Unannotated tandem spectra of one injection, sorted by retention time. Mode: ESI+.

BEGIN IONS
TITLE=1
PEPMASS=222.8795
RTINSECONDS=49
102.022 4
142.939 3
164.921 100
181.978 11
199.989 12
END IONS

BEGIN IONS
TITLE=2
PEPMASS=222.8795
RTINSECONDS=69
102.022 3
164.921 100
181.978 10
199.988 10
END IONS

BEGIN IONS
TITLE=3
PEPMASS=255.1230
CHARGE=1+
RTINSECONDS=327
83.086 17
101.024 23
107.086 63
109.065 18
123.042 27
125.096 82
149.096 20
153.055 23
153.091 65
155.071 18
167.107 23
177.092 27
181.083 41
195.102 62
197.080 21
213.112 94
219.101 29
255.121 100
END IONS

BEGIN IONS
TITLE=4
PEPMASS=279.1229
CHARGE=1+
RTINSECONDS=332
80.948 57
105.070 14
123.044 76
125.023 62
135.044 15
145.101 45
173.096 19
175.076 13
177.055 18
191.107 89
209.118 98
219.102 48
221.115 12
233.118 21
237.112 24
251.128 97
261.112 14
279.121 100
END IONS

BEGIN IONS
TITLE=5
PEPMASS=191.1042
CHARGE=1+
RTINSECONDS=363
105.963 25
116.967 8
132.988 5
139.982 17
140.030 12
149.953 9
150.015 5
167.964 8
167.977 17
168.025 12
191.105 100
END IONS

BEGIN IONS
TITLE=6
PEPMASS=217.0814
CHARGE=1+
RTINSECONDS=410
80.948 71
90.977 19
97.065 2
118.004 2
217.081 100
END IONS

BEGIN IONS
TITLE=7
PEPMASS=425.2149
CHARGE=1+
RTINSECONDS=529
90.977 36
121.062 12
123.042 100
137.057 25
177.089 8
179.068 22
181.084 27
193.084 17
195.099 21
197.079 9
220.935 22
235.130 9
237.110 59
277.141 15
288.921 11
295.151 24
351.178 19
425.210 64
END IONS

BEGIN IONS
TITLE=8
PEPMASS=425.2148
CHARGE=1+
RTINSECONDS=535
90.977 46
121.063 16
123.042 100
123.081 11
137.058 37
179.068 32
181.084 39
193.084 13
195.100 20
220.935 27
235.130 14
237.110 64
253.140 13
277.141 11
288.923 17
295.152 41
351.180 16
425.209 57
END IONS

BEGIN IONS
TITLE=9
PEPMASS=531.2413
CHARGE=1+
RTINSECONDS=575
121.063 15
123.042 100
137.057 63
151.073 6
164.081 4
165.052 8
179.068 23
181.084 6
193.083 7
195.099 5
197.079 20
200.953 4
211.094 19
221.113 4
237.111 5
253.105 7
271.116 9
531.238 11
END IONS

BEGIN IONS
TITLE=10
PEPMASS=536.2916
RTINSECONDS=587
86.097 4
104.107 100
132.102 23
178.107 6
536.289 12
END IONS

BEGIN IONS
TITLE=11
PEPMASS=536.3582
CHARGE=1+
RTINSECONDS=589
86.097 5
104.107 100
132.102 23
178.108 6
536.359 70
END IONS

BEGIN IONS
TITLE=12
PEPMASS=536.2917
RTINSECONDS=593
86.097 4
104.107 100
132.102 20
536.291 7
END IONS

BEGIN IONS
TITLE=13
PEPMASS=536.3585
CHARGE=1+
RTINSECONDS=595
86.097 4
104.107 100
132.102 20
536.359 72
END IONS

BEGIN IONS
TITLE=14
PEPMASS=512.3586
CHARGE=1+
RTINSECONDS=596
86.097 3
104.107 100
132.102 20
512.358 85
END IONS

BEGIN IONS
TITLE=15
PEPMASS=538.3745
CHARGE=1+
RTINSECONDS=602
86.097 4
104.107 100
132.102 21
538.374 87
END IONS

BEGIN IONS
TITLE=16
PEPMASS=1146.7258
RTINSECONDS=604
481.256 6
482.260 4
525.283 100
526.286 73
576.389 4
577.391 5
584.357 11
585.360 10
END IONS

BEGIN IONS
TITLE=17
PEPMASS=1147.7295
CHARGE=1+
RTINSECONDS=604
75.024 5
166.189 5
183.926 5
238.136 5
280.988 6
525.281 70
526.285 100
527.288 44
576.386 7
584.358 7
585.359 13
586.360 7
960.260 5
END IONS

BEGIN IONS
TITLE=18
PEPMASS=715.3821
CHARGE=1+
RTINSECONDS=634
84.961 5
109.904 4
123.042 13
181.083 5
193.084 5
237.111 6
256.182 5
289.138 6
299.162 18
373.199 11
382.176 8
408.188 6
480.879 5
564.636 5
605.204 5
621.087 5
655.359 7
715.373 100
END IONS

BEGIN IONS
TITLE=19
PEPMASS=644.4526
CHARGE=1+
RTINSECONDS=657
86.097 5
104.107 100
132.102 20
178.108 5
644.453 70
END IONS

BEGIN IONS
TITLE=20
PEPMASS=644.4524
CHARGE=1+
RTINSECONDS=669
86.097 4
104.107 100
132.102 20
644.453 77
END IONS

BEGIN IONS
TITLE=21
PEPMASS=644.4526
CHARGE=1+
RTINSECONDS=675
86.097 4
104.107 100
132.102 18
644.452 74
END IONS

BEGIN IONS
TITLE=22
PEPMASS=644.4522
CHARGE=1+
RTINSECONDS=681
86.097 4
104.107 100
132.102 19
644.452 76
END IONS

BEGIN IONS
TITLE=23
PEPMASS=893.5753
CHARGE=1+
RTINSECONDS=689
86.917 5
123.042 8
159.853 5
199.073 6
251.312 5
293.062 5
425.229 12
431.314 13
433.221 6
483.345 11
485.251 26
544.675 6
893.576 100
END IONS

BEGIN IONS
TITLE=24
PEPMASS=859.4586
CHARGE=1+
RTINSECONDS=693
85.028 2
91.039 2
91.054 2
93.070 3
97.029 2
119.086 2
243.084 4
259.079 4
299.072 6
321.181 3
515.261 16
517.278 17
557.271 8
791.471 100
END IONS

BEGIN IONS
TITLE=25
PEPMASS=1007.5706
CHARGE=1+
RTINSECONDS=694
182.952 6
183.810 5
205.091 7
254.913 7
254.945 9
347.094 7
543.293 18
569.302 7
705.347 40
731.354 9
763.638 7
921.954 8
976.095 6
1007.571 100
END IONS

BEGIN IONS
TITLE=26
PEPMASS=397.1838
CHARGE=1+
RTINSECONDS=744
121.062 11
123.042 58
137.057 23
153.051 7
177.088 12
179.067 9
179.104 7
181.083 11
193.084 35
195.099 7
207.099 22
209.079 100
223.094 9
237.110 51
265.103 8
267.121 28
323.148 9
397.180 96
END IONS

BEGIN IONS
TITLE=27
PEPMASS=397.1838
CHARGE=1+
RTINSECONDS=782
121.062 12
123.042 61
137.058 18
177.088 9
179.069 11
181.084 11
193.084 29
195.098 8
197.078 9
207.099 18
209.079 100
211.094 6
223.093 8
237.110 49
267.121 28
323.145 11
365.156 8
397.181 92
END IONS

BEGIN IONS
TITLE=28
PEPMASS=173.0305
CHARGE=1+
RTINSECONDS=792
90.903 3
97.008 2
99.003 11
122.019 60
131.930 2
132.004 17
149.941 9
150.014 100
173.030 4
END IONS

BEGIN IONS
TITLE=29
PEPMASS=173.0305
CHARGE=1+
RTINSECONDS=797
90.903 3
97.008 2
99.003 11
122.019 57
131.930 2
132.004 17
149.941 7
150.014 100
173.030 3
END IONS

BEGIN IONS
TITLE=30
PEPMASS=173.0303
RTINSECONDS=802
90.903 3
97.008 2
99.003 10
122.019 58
131.930 2
132.004 16
148.977 2
149.940 9
149.981 3
150.014 100
173.030 3
END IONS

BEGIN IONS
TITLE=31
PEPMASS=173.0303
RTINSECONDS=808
90.903 5
97.008 2
99.003 10
122.019 57
131.930 4
132.004 17
148.977 3
149.941 15
149.980 4
150.014 100
173.030 3
END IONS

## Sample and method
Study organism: Coral
Acquired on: Q Exactive
Sample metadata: material: whole coral
Project: Coral Organelles
